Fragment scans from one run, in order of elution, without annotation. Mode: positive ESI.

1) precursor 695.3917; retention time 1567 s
[
637.3403: 100
581.2770: 42
353.1857: 17
184.0727: 9
117.0907: 8
292.2253: 5
525.2168: 4
133.0852: 4
275.2012: 3
175.1319: 3
596.4182: 3
119.0864: 3
439.1633: 2
280.1862: 2
653.6364: 2
568.6108: 2
655.0714: 2
]

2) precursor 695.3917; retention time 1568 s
[
637.4292: 100
597.4893: 12
505.5511: 11
677.3704: 9
638.1624: 6
507.2085: 6
545.5048: 5
634.4930: 4
430.2864: 4
473.8010: 4
607.1970: 3
463.3999: 3
609.9775: 3
572.3201: 3
666.1282: 3
549.2937: 3
437.2095: 2
341.3047: 2
]

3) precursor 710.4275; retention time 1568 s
[
637.3402: 100
581.2771: 36
353.1865: 22
710.4312: 10
525.2160: 5
569.4169: 5
189.1269: 2
]

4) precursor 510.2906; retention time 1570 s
[
449.2390: 100
510.2914: 62
167.9793: 49
467.2496: 4
]

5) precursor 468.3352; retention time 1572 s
[
296.3215: 100
294.3147: 54
314.3318: 37
295.3183: 35
450.3236: 20
312.3254: 16
468.3342: 14
394.2974: 13
313.3287: 13
393.2953: 3
]

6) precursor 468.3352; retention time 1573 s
[
450.3011: 100
449.3264: 26
314.3034: 13
313.2816: 7
425.3731: 7
413.2308: 6
312.2968: 6
448.3666: 4
451.2527: 4
423.3719: 2
]

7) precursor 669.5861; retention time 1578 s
[
613.3848: 100
571.5337: 44
611.4194: 30
651.6437: 24
543.5793: 21
610.2891: 19
584.2785: 19
595.2888: 17
650.9819: 16
560.8596: 15
482.7502: 15
591.8156: 14
546.3109: 14
557.4443: 14
642.2029: 11
522.2816: 11
621.9506: 9
614.2723: 8
]

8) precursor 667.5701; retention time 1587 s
[
611.3628: 100
649.9912: 100
607.3143: 86
286.2480: 40
658.4761: 38
583.4345: 34
613.4311: 32
610.4274: 28
311.3058: 28
609.2598: 24
283.1262: 22
310.3578: 19
548.5366: 19
587.1033: 19
384.9554: 18
631.4227: 18
398.0013: 16
543.3258: 16
]

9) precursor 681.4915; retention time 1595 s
[
681.4927: 100
663.1536: 16
341.3599: 15
439.1017: 11
377.3726: 11
501.0411: 11
282.2874: 10
645.6366: 9
583.5095: 9
596.2321: 8
587.2967: 7
355.0295: 6
299.3266: 6
565.4828: 6
415.3419: 6
654.5046: 6
623.2006: 5
397.1201: 5
]

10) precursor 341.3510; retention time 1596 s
[
323.1708: 100
285.2520: 88
324.2797: 29
269.1556: 26
247.1650: 23
223.0159: 20
173.0972: 20
313.6809: 19
209.0742: 17
309.0535: 17
283.2711: 17
287.0972: 13
199.2245: 13
181.2316: 12
229.1321: 11
298.9634: 11
129.1235: 11
295.1386: 10
]

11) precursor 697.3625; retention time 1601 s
[
599.5810: 100
637.3708: 52
679.6444: 16
577.6465: 13
639.4182: 8
638.3312: 7
323.3739: 5
654.5451: 5
652.3190: 5
574.2288: 4
600.5457: 4
653.8537: 4
680.4147: 3
513.4832: 3
665.0150: 3
665.7101: 3
411.0336: 3
414.9972: 2
]

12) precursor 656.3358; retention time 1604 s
[
639.5153: 100
638.5707: 27
613.5241: 19
600.3284: 12
595.6237: 8
573.9470: 6
571.2822: 6
558.7605: 5
637.8594: 5
640.4474: 5
468.2975: 4
597.3782: 4
494.8928: 4
371.1192: 4
620.4602: 4
284.7603: 4
227.1624: 4
389.2738: 3
]

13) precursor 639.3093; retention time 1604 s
[
639.3108: 100
394.0887: 29
393.0854: 21
395.0910: 18
337.0231: 14
338.0266: 12
147.1165: 10
339.0278: 7
148.1198: 6
260.9919: 5
450.1514: 3
451.1539: 3
364.1747: 2
470.1194: 2
527.1855: 2
414.0573: 2
583.2475: 2
471.1221: 2
]

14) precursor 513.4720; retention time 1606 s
[
495.2298: 100
450.4341: 54
453.4071: 51
481.2941: 45
496.2208: 41
482.4049: 35
323.1669: 32
452.2471: 32
367.2243: 29
246.9834: 23
327.2769: 21
468.9767: 21
416.4604: 21
381.6950: 20
225.0102: 19
419.4433: 19
347.1442: 18
428.0271: 18
]

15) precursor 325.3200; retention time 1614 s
[
307.2408: 100
289.1866: 24
211.1001: 20
197.2006: 19
283.2692: 12
255.2493: 10
233.1553: 10
95.1089: 10
111.0300: 9
269.2081: 9
265.0757: 9
281.1478: 8
193.2016: 8
267.0012: 7
251.0756: 7
223.1398: 6
97.0395: 6
241.0180: 6
]

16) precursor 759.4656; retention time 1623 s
[
524.2485: 100
630.2668: 73
468.1958: 31
686.3197: 24
219.0627: 21
742.4646: 11
217.1282: 10
741.6980: 9
629.1301: 7
605.5804: 6
574.3939: 5
564.4166: 3
504.0921: 3
674.0017: 3
280.9438: 3
430.0358: 2
]

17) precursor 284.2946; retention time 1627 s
[
266.2108: 100
267.2322: 81
248.2282: 63
249.2315: 34
247.2301: 6
164.1908: 4
213.2044: 4
265.2678: 4
227.2896: 3
178.1624: 3
157.1541: 3
150.1623: 3
199.2158: 3
129.1036: 3
128.1288: 3
167.2086: 3
142.1539: 3
143.0654: 3
]

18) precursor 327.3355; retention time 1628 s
[
250.9589: 100
281.2443: 46
309.2012: 38
253.2196: 29
271.2669: 28
310.2704: 12
123.1303: 10
267.1065: 9
255.2240: 9
137.1464: 7
83.0221: 7
199.1482: 7
269.3197: 6
175.1618: 5
215.0865: 5
171.1967: 5
299.2115: 5
263.2707: 3
]

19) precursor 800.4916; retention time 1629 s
[
782.5447: 100
562.3537: 59
659.5171: 17
757.5372: 12
756.8097: 8
740.4268: 7
768.8506: 7
716.2023: 7
758.6766: 6
775.9525: 6
702.6230: 6
519.7476: 5
670.5286: 5
783.4961: 5
480.2536: 5
739.4684: 4
741.5570: 4
737.5403: 4
]

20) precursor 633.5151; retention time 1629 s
[
220.1299: 100
194.1143: 92
633.5156: 32
318.2395: 21
336.2493: 18
320.2547: 16
206.1143: 7
95.0852: 4
109.1007: 3
97.1010: 3
128.9532: 3
123.1168: 2
]

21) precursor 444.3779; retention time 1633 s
[
444.3822: 100
427.3768: 51
426.3548: 46
311.2372: 19
399.1621: 19
388.3316: 16
385.6683: 13
384.2919: 11
359.1671: 10
348.3304: 9
400.2052: 8
260.1798: 8
344.3538: 6
362.3743: 6
203.9966: 5
193.1939: 5
361.2047: 5
304.0637: 5
]

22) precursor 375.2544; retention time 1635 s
[
358.2416: 100
292.1674: 46
206.0078: 29
170.0672: 9
319.0648: 6
236.2231: 3
]

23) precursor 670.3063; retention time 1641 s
[
653.2915: 100
612.6046: 12
611.6298: 9
227.2578: 6
626.2576: 5
242.1203: 5
529.5151: 4
623.6802: 4
609.8445: 4
560.1299: 4
567.4121: 4
627.1985: 3
638.6540: 3
594.6740: 3
393.3016: 3
256.1306: 3
298.2291: 3
199.1590: 3
]

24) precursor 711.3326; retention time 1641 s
[
613.5985: 100
665.4891: 86
612.8201: 82
591.7653: 78
625.9927: 75
693.5104: 74
366.1815: 58
581.3634: 58
667.5562: 55
565.5175: 54
425.3852: 49
566.6520: 43
694.3125: 39
639.2456: 36
684.1672: 35
548.6177: 34
408.0161: 33
692.3776: 32
]

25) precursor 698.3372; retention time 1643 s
[
654.2059: 100
600.5246: 12
601.3741: 7
643.0493: 4
614.1664: 4
638.9628: 4
576.4451: 3
681.5128: 3
656.4301: 3
667.5408: 2
579.5697: 2
655.0748: 2
]

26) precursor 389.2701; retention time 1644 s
[
372.1995: 100
306.1667: 52
206.0023: 27
170.0183: 11
250.2172: 3
184.1632: 3
186.1982: 3
]

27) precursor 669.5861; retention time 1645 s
[
611.5618: 100
571.5591: 61
651.5251: 55
613.3367: 33
614.3779: 29
280.1837: 25
332.3347: 25
626.4536: 21
585.1971: 19
392.4496: 18
587.2407: 16
584.3625: 16
354.3851: 15
296.2565: 13
305.1919: 12
295.2588: 12
639.6617: 12
482.5338: 11
]

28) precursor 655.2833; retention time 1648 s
[
599.2203: 100
543.1570: 55
655.2836: 36
542.1594: 17
598.2219: 14
411.0609: 11
331.0929: 10
330.0998: 9
410.0647: 7
329.0965: 6
487.0931: 6
409.0616: 4
99.0261: 4
101.0219: 3
354.9959: 3
147.1167: 2
387.1539: 2
541.1566: 2
]

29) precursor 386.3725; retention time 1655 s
[
368.3794: 100
330.1756: 50
369.3512: 40
327.1178: 26
133.0194: 22
341.2574: 22
351.3886: 20
241.1853: 18
277.1202: 15
242.2042: 8
356.3874: 7
178.0945: 7
173.1225: 7
259.0942: 7
97.1159: 7
109.0414: 6
328.2834: 5
300.8725: 5
]

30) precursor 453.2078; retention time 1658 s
[
408.0456: 100
325.2446: 40
435.3866: 25
278.2014: 16
411.2341: 9
172.1022: 7
408.7486: 6
312.1879: 5
380.1032: 4
390.2796: 4
434.3315: 4
357.2280: 3
436.2303: 3
325.8631: 3
381.0752: 3
393.1482: 2
374.2503: 2
371.2927: 2
]

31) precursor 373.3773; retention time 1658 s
[
357.1360: 100
187.0959: 14
111.0435: 9
341.1819: 8
128.9525: 7
340.1753: 6
169.0829: 4
199.0626: 3
175.1317: 3
298.1271: 3
332.9288: 3
165.9984: 3
241.7315: 3
]

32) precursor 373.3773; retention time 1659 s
[
355.2717: 100
187.0151: 50
357.1104: 36
329.2240: 34
328.2943: 27
285.2407: 22
291.0274: 18
356.3598: 18
217.0691: 17
331.1866: 16
283.0999: 13
323.1031: 13
211.0350: 13
315.2305: 12
227.1235: 11
337.2747: 10
209.0461: 9
183.2032: 8
]

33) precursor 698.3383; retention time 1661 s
[
597.2182: 100
653.2801: 78
541.1546: 32
191.1422: 16
577.5168: 7
599.5024: 7
329.0952: 7
120.9657: 6
409.0576: 4
369.1816: 4
600.5079: 3
578.5208: 3
149.0961: 3
485.0881: 2
385.1552: 2
447.1728: 2
]

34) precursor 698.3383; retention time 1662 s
[
653.3538: 100
599.6135: 88
600.5939: 36
577.5957: 20
642.4339: 12
654.2943: 9
680.4645: 7
527.4600: 6
508.4774: 6
323.2524: 5
608.4096: 4
575.4027: 4
666.5728: 4
386.1033: 4
634.3561: 4
578.7863: 3
430.1782: 3
264.2509: 3
]

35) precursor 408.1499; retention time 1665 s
[
312.1784: 100
374.1455: 60
278.1671: 56
342.2149: 38
310.2632: 35
363.1446: 29
389.3548: 28
390.3990: 23
391.3694: 21
364.0609: 10
344.1895: 8
293.2742: 7
296.2687: 6
308.1576: 5
241.0729: 5
392.1006: 5
323.1712: 4
260.2630: 4
]

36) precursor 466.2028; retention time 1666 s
[
294.3146: 100
312.3253: 41
448.3172: 15
128.9536: 11
392.2913: 10
196.7755: 3
422.7560: 3
241.9459: 3
260.1478: 3
357.2874: 3
354.9337: 3
451.4593: 3
176.0531: 3
]

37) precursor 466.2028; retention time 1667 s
[
448.3205: 100
312.3618: 22
421.3323: 22
447.3877: 9
380.9096: 5
420.4288: 4
430.3896: 4
436.3290: 4
294.3542: 4
311.7411: 3
423.2894: 3
411.1223: 3
449.2173: 3
406.2861: 3
403.3645: 2
457.2796: 2
405.3906: 2
434.5136: 2
]

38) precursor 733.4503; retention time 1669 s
[
714.9994: 100
670.7303: 56
635.7834: 47
184.0918: 44
716.3967: 41
688.5824: 38
675.2316: 32
651.1848: 31
449.3402: 30
689.4664: 26
600.2790: 22
715.6783: 22
648.3564: 21
670.1249: 19
341.2007: 18
555.3890: 18
602.7654: 17
673.6907: 16
]

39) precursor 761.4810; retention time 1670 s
[
191.1427: 100
184.0730: 85
151.0751: 32
207.1376: 28
135.0800: 10
185.0766: 9
149.0955: 4
452.2153: 3
555.2583: 3
163.1476: 3
165.0912: 2
]

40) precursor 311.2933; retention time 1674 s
[
257.2423: 100
293.2758: 26
294.3499: 13
165.1946: 8
265.1606: 7
219.1823: 7
237.2862: 7
295.1744: 5
199.0988: 5
151.1353: 5
275.2885: 5
143.1054: 4
239.1684: 4
255.2677: 3
233.2333: 3
276.3060: 3
269.0671: 2
267.1909: 2
]

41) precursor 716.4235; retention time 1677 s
[
410.1366: 100
207.0461: 47
548.2072: 42
660.3783: 42
604.3032: 19
508.3847: 10
285.1657: 9
698.4890: 9
546.9521: 8
466.2241: 7
510.2116: 7
191.1835: 5
398.1405: 4
659.5651: 3
165.2012: 2
452.2643: 2
657.5522: 2
]

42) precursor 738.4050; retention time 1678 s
[
738.4062: 100
548.2715: 25
213.1243: 15
191.1425: 3
530.2601: 1
184.0728: 1
720.3928: 1
532.2791: 1
549.2750: 1
311.2934: 1
]

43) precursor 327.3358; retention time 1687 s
[
250.9771: 100
281.1673: 33
309.2757: 12
267.1161: 12
175.0462: 8
248.9863: 7
310.2942: 5
295.3553: 5
213.0305: 5
282.3053: 5
297.2894: 4
221.1170: 4
255.2586: 3
291.1525: 3
283.1147: 3
197.0616: 3
285.1336: 3
243.0892: 3
]

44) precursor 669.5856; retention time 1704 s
[
611.4484: 100
571.4850: 56
651.6126: 53
613.3566: 29
298.2814: 26
584.1465: 24
393.3805: 21
332.3326: 20
296.3179: 19
295.1133: 18
392.3590: 16
607.3294: 13
582.3686: 11
377.1646: 11
365.1595: 10
281.2949: 10
609.4537: 9
400.3668: 9
]

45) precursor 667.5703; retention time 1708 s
[
609.6327: 100
611.3268: 72
649.4249: 53
296.3068: 50
401.3142: 45
523.5617: 41
623.3126: 36
625.4515: 32
483.0807: 31
355.4103: 30
583.2715: 30
280.2255: 29
607.5737: 29
547.3983: 25
465.5597: 25
315.1568: 24
397.2859: 23
341.1893: 23
]

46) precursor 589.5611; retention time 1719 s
[
306.3551: 100
589.5543: 39
571.4867: 19
572.8014: 19
553.6718: 8
554.6057: 8
281.2300: 8
396.4082: 7
545.4449: 6
310.2549: 4
529.4166: 4
346.0412: 3
504.9587: 3
531.0831: 2
]

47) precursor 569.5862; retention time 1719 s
[
285.2975: 100
286.3002: 59
284.2940: 51
106.8622: 7
354.1891: 5
291.8912: 5
218.8918: 5
134.9431: 5
144.1848: 5
188.8914: 5
174.1417: 5
]

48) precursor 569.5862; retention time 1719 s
[
285.2643: 100
286.2454: 50
284.2781: 50
]

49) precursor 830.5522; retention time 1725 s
[
812.5634: 100
183.9815: 14
496.3733: 13
794.4801: 10
362.2007: 5
634.5026: 4
771.5042: 3
650.4260: 3
689.5605: 3
813.6584: 2
732.6426: 2
]

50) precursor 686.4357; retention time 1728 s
[
545.5718: 100
668.5848: 60
623.6980: 58
626.7195: 31
628.6335: 30
403.3074: 20
402.2603: 19
333.0869: 14
669.2878: 14
571.4345: 13
347.8479: 11
497.3813: 11
667.6370: 10
526.9938: 10
627.5359: 9
552.8031: 9
452.2092: 9
665.1633: 9
]

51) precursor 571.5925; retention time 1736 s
[
401.2703: 100
374.1977: 32
128.9533: 26
286.3003: 20
287.3033: 17
285.2973: 15
428.2043: 12
133.0868: 6
406.3762: 6
254.2380: 5
486.8369: 5
179.8460: 4
369.2029: 4
109.8932: 4
186.9411: 4
116.8527: 4
109.0644: 4
]

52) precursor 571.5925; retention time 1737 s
[
554.5762: 100
486.1688: 76
553.5334: 74
392.8797: 49
269.1197: 44
267.1664: 37
481.2737: 37
487.3549: 33
307.3435: 33
511.3448: 29
519.4256: 28
428.7936: 25
365.2392: 23
369.4140: 23
535.8757: 21
491.5124: 21
518.7099: 20
552.2213: 20
]

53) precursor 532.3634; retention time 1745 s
[
375.1707: 100
489.2937: 94
431.2337: 67
487.2962: 18
369.3339: 15
471.2836: 14
128.9536: 6
213.1230: 5
319.1096: 4
120.9653: 4
145.9960: 3
135.0804: 3
197.0850: 3
123.8310: 3
161.9216: 2
256.2563: 2
443.3316: 2
211.1818: 2
]

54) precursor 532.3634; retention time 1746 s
[
487.2542: 100
471.2929: 45
489.3833: 41
431.0934: 26
514.3400: 18
515.4493: 10
488.1748: 8
444.3043: 5
522.8998: 3
202.0668: 3
473.7397: 2
497.3217: 2
445.2385: 2
476.4157: 2
313.3205: 2
]

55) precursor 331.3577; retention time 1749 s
[
98.9839: 100
128.9529: 43
314.2827: 36
108.0438: 34
203.1056: 17
206.9768: 14
290.2467: 13
91.0542: 11
301.7899: 10
225.9385: 9
]

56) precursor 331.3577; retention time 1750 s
[
252.9428: 100
254.9731: 51
313.2135: 21
267.2728: 20
271.1292: 19
285.0300: 18
277.2659: 16
314.1779: 15
257.2955: 15
121.0930: 13
249.1009: 7
205.2038: 6
259.2844: 5
272.1101: 5
108.0385: 5
128.8836: 4
295.0806: 4
176.8658: 4
]

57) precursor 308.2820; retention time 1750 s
[
291.2674: 100
291.1932: 72
290.1747: 58
266.9875: 53
128.9531: 42
193.1228: 42
164.9201: 36
120.0725: 35
273.7617: 32
204.8640: 32
177.1494: 30
114.8739: 29
]

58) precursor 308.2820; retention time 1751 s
[
291.2457: 100
290.2343: 66
264.1114: 25
263.0307: 18
204.1173: 15
193.1563: 14
273.1397: 11
220.0260: 9
205.1898: 8
221.2459: 7
111.0413: 7
249.0159: 6
248.1846: 6
209.1884: 5
292.2215: 5
162.1848: 5
262.1547: 5
236.2486: 5
]

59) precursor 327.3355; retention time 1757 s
[
250.9002: 100
309.2367: 16
281.2025: 15
267.1455: 9
253.2205: 9
174.8695: 9
245.1994: 2
285.1037: 2
182.2197: 2
135.0249: 2
173.1659: 2
]

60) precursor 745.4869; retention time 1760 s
[
700.4338: 100
644.2714: 85
191.0272: 51
554.2771: 31
588.2314: 29
410.1417: 27
532.1438: 26
555.2561: 20
699.7772: 16
745.4835: 10
647.5146: 5
325.2076: 5
508.3391: 5
466.3243: 3
603.5737: 3
645.0857: 3
163.1623: 2
452.2549: 2
]

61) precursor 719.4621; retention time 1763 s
[
702.5914: 100
701.7931: 20
646.4337: 19
621.5280: 18
463.1985: 9
533.1508: 9
645.5355: 7
534.3815: 6
700.6382: 6
437.3203: 5
411.3728: 4
590.1584: 4
341.7242: 3
663.3196: 3
634.0697: 3
192.1832: 2
530.2869: 2
576.4440: 2
]

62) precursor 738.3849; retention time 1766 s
[
738.3901: 100
548.3374: 30
694.5516: 8
639.6670: 7
695.5106: 4
720.4691: 4
719.6168: 4
640.6321: 3
682.2994: 3
617.7001: 2
677.6313: 2
593.4678: 2
519.7122: 2
547.3690: 2
184.0163: 2
607.5447: 2
549.2211: 1
292.1767: 1
]

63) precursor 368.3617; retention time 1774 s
[
350.3605: 100
351.3292: 37
336.3294: 27
332.2802: 19
327.0923: 14
323.3117: 14
338.3654: 12
326.3724: 11
308.2990: 10
340.4232: 9
106.0711: 9
148.1470: 8
307.3014: 7
199.9958: 7
224.1425: 6
235.1395: 6
311.9986: 5
210.1653: 5
]

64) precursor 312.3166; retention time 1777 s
[
295.2562: 100
277.2342: 46
294.2734: 8
276.2227: 5
275.2336: 4
214.1659: 3
228.1653: 2
242.2566: 2
256.1996: 2
]

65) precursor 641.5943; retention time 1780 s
[
582.4161: 100
332.3065: 83
585.4310: 60
623.4164: 48
581.4160: 32
583.3237: 31
396.2406: 29
543.4363: 24
484.9102: 24
624.5640: 20
345.3208: 19
479.3082: 16
267.1833: 14
597.2873: 14
561.3136: 13
606.2620: 13
312.1624: 13
578.4578: 13
]

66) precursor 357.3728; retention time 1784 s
[
339.2968: 100
245.1146: 73
133.0068: 49
255.1723: 48
114.9572: 30
223.1022: 22
340.1030: 17
125.0379: 16
311.2388: 16
274.9212: 14
273.2425: 14
227.1523: 12
272.0229: 12
323.1119: 11
169.0852: 9
257.2047: 9
129.0048: 9
289.2321: 9
]

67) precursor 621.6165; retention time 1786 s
[
311.2582: 100
310.3160: 54
312.3026: 49
603.5292: 30
536.3336: 12
405.0158: 7
604.3805: 7
523.4226: 6
398.7621: 6
563.6456: 6
489.9619: 6
590.5424: 5
317.7398: 5
577.3035: 5
407.9721: 4
294.2690: 4
477.4544: 4
576.5856: 4
]

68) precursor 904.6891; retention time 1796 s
[
887.6536: 100
817.5674: 21
845.4777: 18
719.4961: 11
886.4493: 10
341.3801: 5
843.6638: 4
818.5104: 4
385.3629: 3
816.8619: 3
397.0128: 3
868.4016: 3
888.2933: 2
441.2848: 2
819.5419: 2
711.2516: 2
872.5841: 2
265.1771: 2
]

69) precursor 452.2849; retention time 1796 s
[
142.9389: 100
392.2985: 94
128.9535: 76
236.1321: 59
361.9880: 54
139.1321: 49
143.8890: 48
91.0694: 47
330.7111: 46
278.1188: 45
353.3776: 45
439.4809: 44
247.9642: 42
]

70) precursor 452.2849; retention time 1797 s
[
407.2837: 100
434.3647: 45
392.4232: 42
435.4217: 27
394.3059: 22
352.3126: 18
410.2540: 13
250.1697: 13
393.2687: 11
408.1162: 10
366.9949: 9
349.4186: 9
332.3883: 9
324.1622: 9
191.1969: 9
302.1798: 8
370.2228: 8
295.0254: 7
]

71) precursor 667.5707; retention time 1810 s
[
609.5759: 100
202.1433: 51
370.3765: 50
280.2519: 48
272.2419: 43
172.0381: 35
296.3544: 28
354.3943: 26
649.5051: 16
279.2477: 14
582.5543: 13
185.2011: 13
608.8865: 11
261.1894: 11
610.3376: 11
311.3378: 9
398.2060: 8
658.9807: 7
]

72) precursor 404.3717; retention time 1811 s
[
330.2454: 100
137.0182: 31
329.2417: 18
404.3745: 17
138.0217: 5
387.2685: 4
128.9535: 3
104.9920: 3
369.3150: 3
]

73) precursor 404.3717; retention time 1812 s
[
330.2440: 100
387.3061: 19
329.2072: 15
136.9493: 14
386.3543: 7
369.3120: 6
341.2694: 5
137.9992: 3
359.1329: 3
]

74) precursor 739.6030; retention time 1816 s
[
599.5065: 100
722.5745: 49
723.4750: 31
642.4966: 22
393.1284: 20
655.0815: 20
597.2606: 18
655.9955: 18
721.7942: 17
407.8533: 16
309.2653: 15
237.1333: 14
532.0144: 14
184.1299: 13
667.5596: 12
615.2000: 12
606.8513: 12
614.3529: 11
]

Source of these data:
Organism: Mus musculus
MS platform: LTQ Orbitrap Velos
Study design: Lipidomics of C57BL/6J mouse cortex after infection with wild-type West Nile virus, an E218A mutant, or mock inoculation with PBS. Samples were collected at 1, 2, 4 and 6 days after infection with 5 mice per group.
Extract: MPLEx chloroform/methanol, lipid phase
Method: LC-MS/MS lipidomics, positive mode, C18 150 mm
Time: 4 days
Treatment: wild-type West Nile virus
Strain: C57BL/6J
Material: brain cortex
Study: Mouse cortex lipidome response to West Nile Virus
